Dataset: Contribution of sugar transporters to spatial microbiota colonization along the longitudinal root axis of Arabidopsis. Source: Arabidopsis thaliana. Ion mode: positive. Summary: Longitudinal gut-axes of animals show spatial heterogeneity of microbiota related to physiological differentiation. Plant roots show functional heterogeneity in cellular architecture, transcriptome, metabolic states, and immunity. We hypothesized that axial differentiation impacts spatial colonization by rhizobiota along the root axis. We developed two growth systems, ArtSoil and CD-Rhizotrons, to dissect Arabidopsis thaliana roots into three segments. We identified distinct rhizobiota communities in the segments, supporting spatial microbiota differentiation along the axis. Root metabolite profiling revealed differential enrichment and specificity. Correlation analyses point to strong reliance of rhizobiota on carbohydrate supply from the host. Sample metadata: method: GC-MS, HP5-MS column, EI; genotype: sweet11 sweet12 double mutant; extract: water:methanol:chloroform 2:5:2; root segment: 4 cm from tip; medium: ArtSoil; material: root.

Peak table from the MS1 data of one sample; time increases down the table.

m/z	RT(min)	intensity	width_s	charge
83.1	11.39	1.6e4	2	-
157.0	11.39	1.6e4	2	1
143.0	11.39	9.7e3	2	-
216.1	11.39	8.6e3	2	-
141.0	11.39	2.6e3	2	-
145.0	11.39	1.8e3	2	-
213.1	11.39	1.5e4	2	1
115.1	11.39	1.2e4	2	-
111.1	11.39	1.2e4	2	1
131.0	11.39	9.8e3	7	-
139.1	11.39	9.3e3	2	-
109.1	11.39	8.2e3	2	-
132.0	11.39	6.9e3	2	-
215.1	11.39	5.3e3	2	-
113.0	11.39	4.2e3	2	-
217.1	11.39	4.1e3	2	-
95.1	11.39	4.1e3	2	-
96.0	11.39	3.5e3	2	-
72.0	11.39	3.4e3	3	-
116.0	11.39	3.2e3	2	-
87.0	11.39	2.8e3	2	-
121.0	11.39	2.0e3	1	-
185.0	11.39	2.0e3	2	-
257.1	11.39	2.0e3	2	-
100.9	11.39	1.9e3	3	-
129.0	11.39	3.7e3	2	-
228.1	11.39	2.1e3	2	-
140.0	11.39	1.8e3	2	-
171.0	11.40	6.1e3	2	1
100.0	11.40	2.9e3	2	-
199.0	11.40	2.0e3	2	-
206.0	11.41	1.7e3	1	-
66.0	11.42	4.9e3	107	-
201.1	11.42	4.1e3	2	1
212.1	11.43	1.9e3	2	-
211.0	11.43	1.8e3	2	-
165.0	11.46	2.6e3	2	-
175.1	11.46	5.1e3	2	-
91.0	11.46	4.6e3	2	-
115.0	11.46	4.2e3	2	-
107.0	11.46	3.6e3	3	-
128.0	11.46	3.5e3	2	-
124.0	11.46	2.9e3	2	-
81.0	11.46	2.4e3	2	-
105.0	11.46	2.4e3	2	-
177.0	11.46	2.3e3	1	-
163.0	11.46	2.2e3	2	-
143.0	11.46	2.0e3	2	-
116.0	11.46	2.0e3	2	-
247.1	11.46	7.7e3	2	1
191.1	11.46	6.9e3	2	1
221.1	11.46	6.8e3	2	1
205.1	11.46	4.3e3	2	-
129.0	11.46	3.7e3	2	-
179.0	11.46	3.2e3	2	1
235.1	11.46	3.1e3	2	1
233.1	11.46	2.8e3	2	1
135.0	11.46	2.6e3	2	-
189.0	11.46	2.3e3	1	-
95.0	11.46	2.2e3	2	-
161.0	11.46	2.0e3	2	-
219.1	11.46	2.0e3	2	-
151.0	11.47	3.3e3	2	-
124.1	11.47	2.6e3	1	-
132.0	11.47	3.0e3	3	-
120.0	11.47	2.0e3	2	-
243.2	11.48	4.3e3	2	1
295.1	11.48	2.2e3	2	1
211.0	11.51	2.2e3	2	-
342.1	11.51	1.3e4	1	1
327.1	11.51	2.7e3	2	1
246.9	11.53	2.5e3	1	1
447.1	11.53	2.2e3	2	1
248.9	11.53	1.9e3	1	1
172.9	11.53	1.7e3	2	-
220.0	11.53	1.8e3	2	-
292.1	11.53	2.8e3	2	-
205.0	11.53	2.1e3	2	-
85.0	11.53	1.8e3	3	-
84.0	11.53	1.8e3	3	-
71.1	11.54	2.6e3	2	-
129.0	11.54	2.0e3	3	-
231.1	11.54	2.9e3	2	-
217.0	11.54	1.9e3	2	-
83.1	11.55	4.3e3	2	-
317.1	11.55	2.4e3	2	1
191.0	11.56	4.2e3	2	1
232.0	11.57	1.7e3	3	-
220.1	11.60	5.2e3	2	-
218.0	11.60	4.7e3	1	-
243.2	11.61	1.1e4	2	1
325.0	11.62	5.9e3	1	-
205.0	11.62	2.3e3	2	-
325.9	11.62	2.3e3	1	-
279.0	11.62	1.9e3	1	-
327.0	11.62	1.9e3	3	-
429.0	11.62	1.8e3	2	-
341.0	11.63	1.6e4	1	1
355.1	11.63	1.4e4	1	1
281.0	11.63	8.7e3	2	1
267.0	11.63	6.7e3	2	1
265.0	11.63	1.9e3	2	-
219.1	11.63	3.4e3	2	-
83.0	11.66	3.4e3	2	-
159.0	11.66	2.6e3	2	-
215.0	11.66	2.1e3	2	-
142.9	11.66	1.9e3	3	-
244.1	11.68	2.0e3	2	-
217.1	11.69	8.5e3	2	1
292.1	11.69	2.9e3	2	-
205.0	11.69	2.0e3	3	-
204.0	11.70	4.3e3	2	-
160.0	11.71	1.9e3	2	-
116.0	11.71	1.7e3	3	-
383.2	11.73	4.4e3	2	1
83.1	11.73	2.4e3	2	-
169.0	11.73	1.7e3	2	-
201.0	11.73	2.0e3	2	-
129.0	11.75	2.9e3	3	-
100.0	11.76	2.3e3	4	-
257.0	11.76	1.9e3	2	-
235.1	11.78	2.6e3	2	-
243.0	11.78	1.9e3	2	-
70.1	11.79	4.7e3	2	-
184.0	11.79	4.4e3	3	-
224.0	11.79	3.4e3	2	1
130.0	11.79	8.7e3	3	-
110.0	11.79	4.8e3	2	-
299.0	11.79	3.0e3	2	1
221.0	11.79	1.7e3	2	-
146.1	11.80	5.7e3	3	-
114.0	11.80	1.8e3	2	-
133.1	11.80	1.7e4	2	-
105.0	11.80	5.7e3	2	-
103.0	11.80	5.5e3	2	-
134.0	11.80	5.3e3	39	-
104.0	11.80	3.6e3	2	-
102.0	11.80	3.4e3	2	-
115.0	11.80	2.8e3	3	-
116.0	11.80	2.3e3	2	-
105.9	11.80	1.7e3	27	-
250.1	11.81	9.4e3	2	1
91.1	11.81	7.0e3	2	-
84.0	11.81	7.0e3	2	-
132.0	11.81	6.8e3	2	-
71.0	11.81	2.3e3	3	-
144.0	11.81	2.2e3	2	-
118.0	11.81	2.1e3	2	-
159.0	11.81	2.1e3	2	-
117.0	11.82	4.1e3	3	-
173.0	11.82	2.0e3	2	-
153.0	11.82	2.8e3	2	-
83.1	11.82	2.3e3	2	-
71.1	11.88	7.1e3	2	-
85.1	11.88	5.4e3	2	-
99.0	11.88	2.1e3	2	-
113.1	11.88	2.0e3	2	-
159.1	11.93	7.8e3	2	1
116.0	11.93	3.7e3	2	-
306.1	11.93	4.7e3	2	-
205.1	11.93	4.7e3	2	-
307.1	11.93	1.8e3	2	-
177.0	11.93	1.7e3	2	-
234.1	11.94	2.7e3	2	1
117.0	11.94	5.7e3	3	-
71.1	11.94	5.0e3	3	-
217.1	11.95	3.6e3	2	-
218.0	11.96	1.9e3	3	-
155.0	11.97	2.5e3	3	-
125.0	11.97	1.7e3	2	-
289.1	11.97	1.7e3	1	-
221.0	11.97	2.8e3	2	1
211.0	11.99	6.9e3	4	-
363.1	11.99	1.8e3	2	-
227.0	11.99	2.5e3	3	1
281.1	12.00	1.7e4	1	1
223.0	12.00	1.8e3	2	-
157.1	12.03	7.1e3	2	-
158.1	12.03	1.9e3	2	-
327.1	12.04	3.8e3	2	1
254.0	12.04	2.2e3	1	-
179.0	12.04	1.7e3	2	-
146.0	12.05	1.7e3	2	-
295.1	12.07	8.1e3	2	1
310.1	12.07	8.4e3	1	1
217.1	12.08	6.6e3	2	1
70.0	12.13	2.6e3	2	-
142.1	12.13	6.2e3	2	-
143.0	12.14	1.8e3	2	-
156.1	12.18	1.6e4	2	1
100.0	12.18	4.0e3	2	-
258.1	12.18	3.3e3	2	1
101.0	12.18	1.8e3	3	-
140.0	12.18	1.7e3	2	-
230.1	12.18	1.0e4	1	1
348.1	12.18	6.4e3	2	1
84.0	12.18	5.8e3	2	-
129.0	12.18	5.7e3	2	-
218.1	12.18	4.4e3	2	-
204.1	12.18	3.9e3	2	1
363.1	12.18	3.7e3	1	1
221.0	12.18	2.4e3	3	-
217.1	12.19	3.6e3	2	-
267.0	12.22	6.4e3	1	-
223.1	12.22	5.1e3	1	1
193.0	12.22	3.0e3	2	1
268.0	12.22	2.2e3	1	-
262.1	12.23	5.4e3	2	-
263.1	12.23	1.7e3	3	-
237.0	12.24	2.4e3	2	1
217.1	12.25	2.7e3	2	-
129.0	12.25	2.1e3	3	-
67.0	12.27	2.8e3	2	-
193.0	12.27	2.7e3	2	-
100.0	12.27	2.6e3	2	-
95.0	12.27	2.2e3	2	-
91.0	12.27	2.0e3	3	-
61.0	12.28	1.3e4	2	-
192.1	12.28	1.1e4	2	-
138.1	12.28	7.2e3	2	1
185.1	12.28	6.7e3	2	1
110.1	12.28	6.6e3	2	1
83.1	12.28	4.6e3	2	-
97.1	12.28	4.1e3	2	-
82.0	12.28	3.7e3	2	-
80.0	12.28	3.6e3	3	-
81.0	12.28	3.4e3	2	-
108.0	12.28	3.3e3	2	-
122.0	12.28	2.6e3	2	1
170.0	12.28	2.3e3	2	-
93.0	12.28	2.1e3	3	-
62.0	12.28	1.8e3	2	-
109.0	12.28	1.7e3	3	-
94.0	12.28	3.6e3	2	-
136.1	12.28	3.0e3	2	-
215.1	12.29	2.1e3	2	-
87.0	12.29	1.7e3	4	-
231.0	12.29	1.8e3	2	-
146.0	12.32	1.8e3	2	-
281.0	12.33	2.0e3	3	-
188.1	12.33	5.3e3	1	-
216.0	12.33	2.6e3	2	-
231.0	12.33	1.8e3	2	-
217.0	12.34	2.0e3	3	-
204.0	12.35	1.8e3	2	-
89.0	12.35	1.8e3	3	-
174.1	12.35	1.2e4	2	1
197.0	12.36	2.2e3	2	-
221.0	12.36	1.8e3	2	-
223.0	12.36	1.7e3	1	-
355.0	12.37	1.9e3	1	-
397.2	12.37	6.6e3	2	1
377.2	12.37	5.3e3	2	1
84.1	12.37	1.9e3	2	-
182.1	12.37	1.7e3	2	-
226.1	12.38	5.3e3	2	1
117.0	12.38	1.4e4	2	1
132.0	12.38	6.0e3	2	-
257.2	12.39	1.5e4	2	1
129.0	12.39	5.7e3	2	-
145.0	12.39	3.1e3	2	-
113.0	12.39	1.8e3	3	-
210.9	12.40	1.8e3	3	-
323.1	12.45	3.1e3	2	1
189.1	12.46	2.9e3	2	-
342.0	12.46	3.7e3	2	-
341.0	12.47	9.1e3	2	-
295.1	12.47	5.6e3	2	1
429.1	12.47	4.5e3	2	1
593.3	12.47	3.3e3	2	1
71.1	12.47	2.7e3	3	-
85.0	12.47	2.6e3	3	-
591.3	12.47	7.4e3	1	1
343.0	12.47	2.3e3	2	1
326.0	12.47	3.2e3	2	-
271.0	12.48	2.7e3	2	1
226.1	12.49	2.6e3	2	-
133.0	12.50	4.8e3	4	-
325.0	12.50	4.6e3	2	-
339.0	12.50	3.8e3	2	-
191.0	12.50	3.8e3	2	-
192.9	12.50	2.7e3	2	-
404.9	12.50	1.7e3	2	1
415.0	12.50	1.7e4	2	1
267.0	12.50	1.3e4	2	1
326.9	12.50	1.2e4	2	1
207.0	12.50	1.1e4	4	1
385.0	12.50	6.4e3	2	-
245.1	12.50	4.7e3	2	1
399.0	12.50	3.9e3	2	-
205.0	12.50	3.8e3	2	1
489.1	12.50	3.7e3	2	1
265.0	12.50	3.1e3	2	-
385.9	12.50	2.7e3	2	-
145.0	12.50	2.6e3	2	-
248.9	12.50	2.1e3	2	-
473.0	12.50	2.1e3	2	1
399.9	12.50	2.0e3	2	-
250.9	12.50	2.0e3	2	1
382.9	12.50	1.9e3	2	-
386.9	12.50	1.8e3	2	1
457.0	12.51	2.1e3	1	1
577.2	12.51	2.3e3	2	1
188.0	12.61	1.8e3	2	-
307.1	12.63	2.1e3	2	-
103.0	12.63	3.9e3	6	-
217.1	12.64	5.4e3	2	-
245.0	12.64	2.0e3	3	-
159.0	12.66	3.6e3	2	-
133.0	12.67	5.3e3	2	-
118.0	12.67	2.2e3	2	-
348.1	12.67	2.0e3	2	1
114.0	12.67	2.0e3	2	-
203.0	12.67	1.7e3	2	-
132.1	12.67	1.5e4	2	-
141.1	12.67	1.5e4	2	1
188.1	12.67	1.2e4	2	-
218.1	12.67	6.6e3	2	-
74.0	12.67	5.6e3	3	-
202.0	12.67	5.2e3	2	-
100.0	12.67	5.1e3	2	-
243.1	12.67	2.6e3	2	-
215.1	12.67	2.2e3	2	-
204.0	12.67	2.1e3	2	-
333.1	12.67	1.9e3	2	-
216.0	12.67	1.7e3	2	-
117.1	12.67	7.6e3	2	-
258.1	12.67	4.2e3	2	1
189.0	12.67	3.4e3	2	-
213.1	12.67	3.1e3	2	-
115.0	12.67	3.0e3	2	-
190.0	12.67	2.3e3	2	-
128.0	12.67	2.0e3	2	-
219.0	12.67	1.9e3	2	-
271.1	12.68	4.0e3	2	1
237.0	12.68	1.8e3	2	1
221.1	12.69	5.4e3	3	1
197.1	12.74	1.9e3	2	-
97.0	12.75	1.8e3	3	-
174.0	12.75	3.6e3	2	-
197.1	12.79	2.0e3	2	1
85.1	12.79	4.6e3	2	-
99.1	12.79	2.0e3	2	-
155.1	12.79	1.7e3	2	-
71.1	12.80	5.3e3	2	-
70.0	12.80	1.8e3	3	-
103.0	12.82	9.8e3	2	1
189.0	12.82	3.0e3	2	-
191.0	12.82	2.0e3	3	-
217.1	12.82	1.2e4	2	1
307.1	12.82	8.3e3	2	1
117.0	12.82	3.8e3	3	-
205.0	12.82	2.2e3	2	-
277.1	12.82	1.8e3	2	1
187.0	12.83	2.9e3	1	-
169.1	12.83	2.9e3	2	1
303.1	12.83	2.4e3	2	-
139.0	12.83	1.9e3	2	-
204.0	12.84	3.0e3	3	-
84.0	12.86	2.6e3	2	-
173.1	12.86	1.2e4	2	1
156.1	12.86	7.5e3	2	-
157.0	12.86	2.5e3	2	-
243.0	12.86	2.2e3	2	-
90.0	12.86	1.8e3	2	-
229.0	12.86	1.8e3	1	-
158.0	12.86	1.7e3	2	-
155.1	12.86	6.2e3	2	-
268.0	12.90	1.1e4	2	1
109.0	12.90	1.7e3	2	-
199.1	12.90	1.2e4	2	1
116.1	12.90	3.2e3	2	-
166.0	12.90	1.7e3	2	-
128.0	12.90	4.5e3	2	-
146.0	12.91	1.8e3	2	-
279.1	12.91	1.8e3	2	-
232.0	12.91	1.7e3	2	-
129.0	12.91	4.9e3	2	-
113.0	12.91	2.2e3	2	-
165.0	12.91	2.2e3	2	-
145.1	12.91	2.2e3	2	-
292.2	12.92	1.3e4	2	1
221.1	12.92	6.5e3	2	1
85.1	12.92	3.5e3	3	-
261.1	12.92	2.0e3	2	1
71.0	12.92	4.2e3	2	-
306.1	12.92	2.0e3	1	-
205.1	12.92	1.7e3	2	-
275.1	12.92	2.5e3	2	1
231.0	12.96	2.1e3	2	-
67.0	12.96	1.7e3	6	-
98.1	12.96	2.5e3	2	-
81.0	12.96	2.3e3	2	-
111.0	12.96	2.2e3	2	-
97.1	12.96	1.6e4	2	-
160.1	12.96	5.0e3	2	-
179.1	12.96	3.1e3	2	-
82.1	12.96	2.0e3	2	-
84.1	12.97	8.9e3	2	-
156.1	12.97	6.0e3	2	-
